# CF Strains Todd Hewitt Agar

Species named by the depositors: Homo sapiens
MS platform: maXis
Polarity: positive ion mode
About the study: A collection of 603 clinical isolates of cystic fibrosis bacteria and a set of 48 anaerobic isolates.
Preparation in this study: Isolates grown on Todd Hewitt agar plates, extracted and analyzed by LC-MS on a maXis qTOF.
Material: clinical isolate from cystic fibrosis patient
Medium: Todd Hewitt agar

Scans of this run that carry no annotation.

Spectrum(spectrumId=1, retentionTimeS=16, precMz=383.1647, productMz=[140.087, 162.070, 166.077, 169.116, 177.084, 191.101, 203.078, 235.147, 251.186, 366.180], y=[11, 7, 6, 7, 6, 5, 100, 16, 7, 6])

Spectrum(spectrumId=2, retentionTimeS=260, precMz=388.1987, productMz=[82.067, 199.143, 225.062, 276.138, 283.132, 303.130, 326.140, 355.170, 369.668, 386.178], y=[60, 98, 100, 62, 65, 66, 71, 64, 62, 78])

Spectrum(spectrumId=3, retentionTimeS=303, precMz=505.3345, productMz=[110.071, 129.103, 149.014, 155.116, 175.032, 191.159, 229.092, 280.962, 283.152, 505.333], y=[22, 16, 17, 18, 15, 16, 16, 15, 15, 100])

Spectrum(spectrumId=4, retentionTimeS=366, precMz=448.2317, productMz=[119.087, 133.064, 134.079, 148.103, 156.073, 251.189, 265.949, 275.714, 331.141, 347.997], y=[12, 100, 11, 10, 10, 10, 12, 11, 11, 10])

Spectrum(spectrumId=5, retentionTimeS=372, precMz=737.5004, productMz=[303.242, 342.197, 348.919, 373.101, 437.187, 454.197, 575.908, 584.229, 619.303, 737.504], y=[14, 12, 12, 13, 37, 13, 12, 12, 15, 100])

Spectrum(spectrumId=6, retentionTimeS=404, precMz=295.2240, productMz=[152.093, 158.061, 159.068, 172.076, 173.084, 184.075, 186.090, 198.087, 199.092, 240.998], y=[12, 11, 100, 100, 18, 12, 29, 11, 11, 13])

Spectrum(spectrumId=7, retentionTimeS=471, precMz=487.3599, productMz=[71.050, 139.007, 139.046, 142.948, 159.153, 176.066, 259.121, 314.199, 414.185, 487.360], y=[14, 15, 13, 16, 13, 12, 14, 14, 13, 100])

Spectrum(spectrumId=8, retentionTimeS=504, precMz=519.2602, productMz=[179.103, 184.169, 251.057, 259.086, 313.206, 321.172, 331.171, 475.722, 517.316, 519.259], y=[13, 13, 13, 15, 16, 13, 14, 15, 13, 100])

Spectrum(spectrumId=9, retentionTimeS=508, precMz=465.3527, productMz=[102.091, 137.003, 184.166, 217.100, 311.295, 368.349, 368.413, 369.358, 413.400, 465.355], y=[22, 12, 11, 12, 98, 100, 12, 17, 14, 39])

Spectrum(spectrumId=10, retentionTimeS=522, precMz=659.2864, productMz=[234.087, 313.023, 433.215, 439.203, 440.204, 495.264, 551.326, 552.333, 607.388, 659.283], y=[11, 11, 11, 22, 15, 100, 61, 14, 49, 89])

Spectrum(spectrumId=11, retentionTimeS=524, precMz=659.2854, productMz=[289.104, 331.352, 365.989, 439.207, 443.006, 495.264, 551.325, 607.390, 650.406, 659.284], y=[14, 13, 13, 46, 12, 100, 53, 38, 12, 77])

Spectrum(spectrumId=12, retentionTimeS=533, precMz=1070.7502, productMz=[221.175, 236.161, 250.178, 251.178, 362.301, 408.307, 409.309, 410.313, 685.435, 686.437], y=[85, 36, 100, 22, 24, 95, 32, 23, 63, 46])

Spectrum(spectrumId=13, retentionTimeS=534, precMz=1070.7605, productMz=[221.173, 250.176, 266.169, 334.304, 405.340, 408.304, 409.310, 681.046, 685.431, 686.431], y=[41, 71, 34, 22, 37, 42, 35, 23, 100, 22])

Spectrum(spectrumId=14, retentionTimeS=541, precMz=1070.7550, productMz=[221.175, 222.181, 236.161, 250.176, 266.173, 406.327, 408.308, 411.308, 685.436, 686.439], y=[18, 15, 18, 19, 16, 23, 22, 17, 100, 45])

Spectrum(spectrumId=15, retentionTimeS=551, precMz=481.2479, productMz=[89.063, 91.053, 159.096, 195.132, 196.125, 350.667, 425.184, 426.199, 479.202, 481.249], y=[12, 10, 10, 10, 12, 14, 18, 10, 14, 100])

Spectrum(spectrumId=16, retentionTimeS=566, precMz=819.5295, productMz=[107.965, 156.110, 157.087, 158.086, 158.120, 158.153, 216.140, 685.428, 686.439, 754.475], y=[14, 13, 29, 20, 16, 15, 14, 100, 51, 14])

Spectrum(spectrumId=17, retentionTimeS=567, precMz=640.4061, productMz=[87.043, 88.049, 200.119, 261.196, 314.199, 341.194, 491.407, 591.570, 637.918, 640.401], y=[23, 12, 14, 12, 12, 13, 14, 12, 14, 100])

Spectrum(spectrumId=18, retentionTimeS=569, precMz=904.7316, productMz=[124.019, 203.123, 237.111, 241.178, 242.284, 243.287, 306.088, 571.818, 608.391, 663.449], y=[18, 18, 22, 20, 100, 32, 18, 20, 27, 26])

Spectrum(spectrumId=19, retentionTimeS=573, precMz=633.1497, productMz=[258.162, 267.009, 282.046, 287.002, 355.071, 356.069, 357.067, 358.065, 387.150, 633.148], y=[17, 17, 24, 21, 24, 26, 36, 17, 17, 100])

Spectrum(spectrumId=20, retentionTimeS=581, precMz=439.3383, productMz=[86.096, 123.078, 140.066, 144.077, 240.231, 278.084, 302.247, 313.295, 371.159, 439.339], y=[11, 10, 10, 11, 9, 12, 10, 10, 17, 100])

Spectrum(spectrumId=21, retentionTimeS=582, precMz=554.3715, productMz=[166.092, 210.186, 252.122, 548.726, 551.523, 551.625, 552.420, 552.512, 552.635, 554.372], y=[24, 24, 24, 24, 37, 66, 33, 26, 49, 100])

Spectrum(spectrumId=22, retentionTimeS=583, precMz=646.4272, productMz=[173.128, 213.196, 219.100, 233.148, 280.155, 414.262, 534.301, 586.410, 644.403, 646.433], y=[21, 21, 20, 21, 30, 27, 26, 27, 34, 100])

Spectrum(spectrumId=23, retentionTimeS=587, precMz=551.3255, productMz=[189.167, 206.113, 211.100, 291.164, 307.167, 497.286, 525.898, 548.299, 549.409, 551.326], y=[5, 5, 5, 5, 5, 5, 5, 5, 5, 100])

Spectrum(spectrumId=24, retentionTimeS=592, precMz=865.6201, productMz=[89.068, 159.138, 195.157, 200.163, 206.135, 649.514, 687.431, 798.129, 843.165, 865.620], y=[14, 14, 13, 22, 12, 13, 13, 13, 13, 100])

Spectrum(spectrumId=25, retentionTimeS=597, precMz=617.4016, productMz=[134.091, 284.810, 402.722, 429.276, 433.258, 490.318, 613.547, 615.454, 615.580, 617.400], y=[17, 17, 19, 19, 28, 31, 23, 22, 24, 100])

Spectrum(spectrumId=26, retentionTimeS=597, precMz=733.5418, productMz=[193.099, 195.002, 225.170, 435.244, 446.703, 505.372, 537.484, 575.836, 731.456, 733.541], y=[8, 13, 9, 10, 10, 8, 14, 8, 10, 100])

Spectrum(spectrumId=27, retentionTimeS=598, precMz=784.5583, productMz=[117.091, 175.132, 186.127, 215.140, 233.174, 244.161, 273.180, 273.698, 664.448, 780.513], y=[21, 69, 100, 43, 26, 30, 41, 25, 17, 22])

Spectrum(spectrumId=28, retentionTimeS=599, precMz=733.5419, productMz=[87.046, 108.087, 117.090, 136.141, 184.078, 195.001, 200.118, 380.308, 731.598, 733.544], y=[12, 14, 13, 11, 11, 14, 10, 9, 12, 100])

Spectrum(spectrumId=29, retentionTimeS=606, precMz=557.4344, productMz=[208.192, 228.223, 230.994, 239.147, 299.177, 457.293, 515.313, 545.259, 554.870, 557.438], y=[6, 6, 6, 6, 6, 11, 8, 6, 6, 100])

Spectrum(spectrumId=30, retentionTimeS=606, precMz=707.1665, productMz=[224.061, 286.005, 300.058, 356.069, 358.064, 359.031, 360.017, 373.095, 429.089, 707.165], y=[15, 14, 14, 23, 18, 14, 14, 14, 14, 100])

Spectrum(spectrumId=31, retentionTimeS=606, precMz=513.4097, productMz=[101.084, 147.111, 153.124, 228.226, 256.261, 283.266, 343.135, 401.223, 505.175, 513.409], y=[8, 7, 7, 6, 9, 13, 8, 12, 7, 100])

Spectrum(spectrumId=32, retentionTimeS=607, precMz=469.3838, productMz=[132.103, 137.131, 198.960, 226.185, 270.262, 283.021, 311.084, 329.244, 467.338, 469.384], y=[16, 16, 23, 17, 19, 19, 25, 17, 22, 100])

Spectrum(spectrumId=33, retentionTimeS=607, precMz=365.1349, productMz=[122.104, 131.822, 184.176, 184.890, 192.125, 242.850, 251.107, 252.182, 319.137, 349.330], y=[100, 71, 88, 72, 90, 83, 75, 74, 83, 79])

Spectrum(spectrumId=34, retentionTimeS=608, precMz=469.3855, productMz=[100.089, 116.051, 173.130, 254.247, 307.132, 346.665, 406.313, 421.157, 438.403, 469.385], y=[10, 6, 6, 11, 8, 7, 9, 7, 6, 100])

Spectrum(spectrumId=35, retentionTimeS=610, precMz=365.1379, productMz=[83.088, 96.874, 107.969, 135.127, 150.914, 181.195, 183.191, 225.935, 281.970, 365.135], y=[95, 99, 100, 92, 69, 68, 68, 69, 78, 68])

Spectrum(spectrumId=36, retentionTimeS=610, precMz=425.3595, productMz=[85.066, 105.070, 145.098, 162.058, 241.215, 322.146, 327.333, 393.040, 421.447, 425.357], y=[9, 10, 9, 15, 8, 10, 8, 11, 8, 100])

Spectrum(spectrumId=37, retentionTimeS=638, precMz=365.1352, productMz=[109.098, 110.053, 133.083, 166.086, 183.185, 200.078, 261.141, 349.209, 349.380, 363.328], y=[47, 50, 53, 61, 100, 51, 57, 51, 52, 65])

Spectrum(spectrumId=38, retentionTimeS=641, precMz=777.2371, productMz=[223.064, 285.009, 299.063, 300.063, 355.072, 356.074, 357.069, 359.033, 371.103, 429.089], y=[30, 45, 85, 24, 100, 36, 31, 47, 37, 28])

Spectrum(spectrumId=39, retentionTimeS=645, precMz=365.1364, productMz=[85.104, 183.191, 193.116, 199.983, 223.093, 239.249, 284.294, 291.237, 324.322, 358.814], y=[64, 91, 60, 100, 64, 66, 63, 93, 81, 79])

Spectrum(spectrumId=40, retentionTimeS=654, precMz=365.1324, productMz=[107.968, 114.131, 161.026, 162.047, 162.993, 166.162, 181.169, 184.179, 284.301, 350.717], y=[80, 81, 70, 73, 76, 78, 77, 82, 100, 74])

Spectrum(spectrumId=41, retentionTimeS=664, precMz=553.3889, productMz=[86.097, 121.931, 213.234, 313.176, 314.186, 475.692, 537.578, 550.627, 551.353, 551.637], y=[15, 12, 12, 41, 14, 23, 12, 100, 32, 52])

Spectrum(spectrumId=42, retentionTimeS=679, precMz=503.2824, productMz=[121.068, 168.073, 176.070, 249.938, 298.028, 371.154, 399.251, 437.189, 501.331, 503.287], y=[14, 14, 14, 17, 14, 14, 14, 14, 14, 100])

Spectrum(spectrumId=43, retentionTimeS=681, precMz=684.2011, productMz=[167.052, 225.041, 239.092, 341.016, 355.066, 357.067, 359.027, 360.028, 429.088, 430.092], y=[29, 36, 28, 33, 74, 32, 100, 36, 94, 34])

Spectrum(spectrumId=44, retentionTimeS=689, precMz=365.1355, productMz=[81.945, 90.980, 100.115, 117.064, 144.139, 162.049, 172.036, 183.186, 184.889, 205.155], y=[81, 97, 51, 80, 76, 80, 67, 61, 100, 57])

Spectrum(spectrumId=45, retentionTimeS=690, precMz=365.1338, productMz=[131.086, 147.118, 170.000, 176.059, 183.177, 212.998, 229.203, 246.217, 287.156, 362.736], y=[92, 70, 70, 81, 100, 90, 65, 75, 79, 73])

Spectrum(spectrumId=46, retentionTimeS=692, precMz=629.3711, productMz=[87.044, 184.887, 191.066, 270.976, 344.950, 377.213, 437.242, 561.393, 626.453, 629.373], y=[10, 10, 11, 11, 9, 10, 12, 10, 10, 100])

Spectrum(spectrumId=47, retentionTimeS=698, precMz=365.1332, productMz=[132.864, 158.954, 162.046, 170.183, 183.179, 184.883, 212.183, 321.280, 349.258, 365.136], y=[81, 74, 86, 76, 97, 100, 74, 78, 91, 78])

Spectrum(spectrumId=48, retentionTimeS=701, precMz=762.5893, productMz=[91.059, 157.113, 200.966, 287.175, 367.974, 390.174, 643.481, 650.465, 705.032, 762.587], y=[16, 19, 14, 14, 21, 13, 15, 21, 15, 100])

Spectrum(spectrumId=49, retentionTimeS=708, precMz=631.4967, productMz=[418.252, 419.263, 474.314, 475.318, 530.376, 531.377, 586.439, 587.451, 628.446, 629.421], y=[24, 22, 100, 51, 93, 59, 97, 61, 21, 19])

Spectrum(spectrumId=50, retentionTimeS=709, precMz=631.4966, productMz=[418.251, 474.311, 475.316, 476.316, 530.376, 531.378, 586.439, 587.439, 628.398, 629.413], y=[35, 99, 37, 12, 100, 33, 54, 33, 10, 10])

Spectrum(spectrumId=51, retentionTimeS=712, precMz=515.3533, productMz=[102.092, 107.965, 132.982, 144.077, 158.019, 176.064, 256.261, 469.271, 513.415, 515.349], y=[17, 30, 20, 18, 19, 24, 20, 18, 36, 100])

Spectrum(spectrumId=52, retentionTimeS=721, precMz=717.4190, productMz=[107.974, 120.968, 131.071, 157.082, 193.155, 202.219, 497.272, 498.128, 498.277, 717.417], y=[19, 15, 14, 16, 14, 15, 100, 14, 32, 30])

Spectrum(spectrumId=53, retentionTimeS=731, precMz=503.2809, productMz=[55.992, 105.070, 125.086, 163.039, 176.067, 257.265, 272.189, 457.279, 501.341, 503.281], y=[15, 13, 12, 15, 18, 12, 13, 37, 27, 100])

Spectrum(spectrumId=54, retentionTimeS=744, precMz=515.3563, productMz=[170.800, 175.035, 176.064, 176.094, 179.103, 243.797, 283.264, 311.012, 513.429, 515.354], y=[15, 13, 18, 16, 13, 15, 16, 13, 17, 100])

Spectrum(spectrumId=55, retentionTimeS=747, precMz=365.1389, productMz=[90.976, 158.969, 162.054, 224.063, 226.950, 285.772, 295.075, 298.156, 312.125, 324.316], y=[64, 96, 100, 74, 64, 60, 51, 53, 60, 50])

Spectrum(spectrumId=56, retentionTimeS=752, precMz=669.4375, productMz=[97.101, 123.113, 150.068, 158.963, 162.053, 311.299, 314.213, 467.211, 647.438, 669.440], y=[9, 9, 11, 11, 9, 11, 10, 9, 9, 100])

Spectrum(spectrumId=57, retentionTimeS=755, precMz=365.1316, productMz=[80.949, 90.977, 158.962, 175.034, 183.180, 197.061, 199.089, 218.182, 226.950, 350.085], y=[64, 100, 58, 63, 56, 70, 57, 63, 67, 57])

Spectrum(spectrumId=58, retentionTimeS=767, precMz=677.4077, productMz=[120.970, 134.018, 135.000, 158.969, 215.149, 278.134, 291.230, 445.206, 675.525, 677.406], y=[14, 16, 15, 15, 14, 15, 16, 14, 16, 100])

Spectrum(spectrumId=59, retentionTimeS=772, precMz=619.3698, productMz=[205.104, 216.964, 257.206, 409.133, 497.270, 531.321, 537.394, 617.398, 617.517, 619.369], y=[15, 12, 12, 12, 13, 13, 54, 14, 15, 100])

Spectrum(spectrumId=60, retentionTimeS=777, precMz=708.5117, productMz=[495.267, 496.271, 551.331, 552.334, 607.393, 607.471, 608.398, 609.400, 663.454, 664.455], y=[74, 29, 95, 57, 100, 22, 47, 40, 83, 66])

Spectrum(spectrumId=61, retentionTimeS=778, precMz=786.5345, productMz=[122.095, 124.089, 125.087, 317.943, 326.224, 354.056, 385.175, 474.299, 665.461, 778.026], y=[28, 100, 32, 17, 16, 16, 16, 15, 16, 18])

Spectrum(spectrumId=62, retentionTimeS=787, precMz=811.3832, productMz=[124.086, 148.083, 149.089, 150.100, 663.426, 685.439, 685.673, 686.441, 687.011, 809.420], y=[12, 12, 17, 15, 13, 100, 15, 45, 13, 14])
